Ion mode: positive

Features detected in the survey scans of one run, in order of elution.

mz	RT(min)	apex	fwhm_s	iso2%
442.184	2.09	4.4e3	2	-
236.073	2.09	4.3e3	23	-
242.151	2.09	1.5e4	2	-
260.159	2.09	9.3e3	3	-
348.174	2.09	6.7e3	3	-
316.188	2.09	6.4e3	3	-
441.202	2.09	5.8e3	3	-
416.288	2.09	5.0e3	2	-
239.969	2.09	4.5e3	3	-
282.147	2.09	4.5e3	2	-
239.966	2.10	5.3e3	5	-
394.729	2.10	5.1e3	4	-
383.025	2.10	4.7e3	2	-
384.181	2.10	4.1e3	2	-
203.139	2.11	2.1e4	2	-
220.117	2.11	1.4e4	2	-
225.121	2.11	5.7e3	3	-
446.261	2.11	4.3e3	3	-
409.213	2.11	4.2e3	3	-
344.603	2.11	8.5e3	2	-
279.670	2.11	7.3e3	2	-
650.250	2.11	5.2e3	2	-
557.328	2.11	4.6e3	2	-
370.541	2.11	4.0e3	2	-
364.535	2.11	3.8e3	2	-
439.994	2.12	5.6e3	3	-
366.697	2.12	9.1e3	2	-
343.200	2.12	6.9e3	5	-
521.474	2.12	6.0e3	3	-
409.790	2.12	6.0e3	3	-
438.188	2.12	4.3e3	2	-
349.227	2.12	3.9e3	2	-
682.312	2.13	1.4e4	3	-
659.329	2.13	1.3e4	2	-
512.737	2.13	1.2e4	3	-
132.102	2.13	8.3e3	4	-
409.989	2.13	5.9e3	2	-
643.956	2.13	5.0e3	3	-
734.390	2.13	4.0e3	2	-
694.957	2.13	3.8e3	2	-
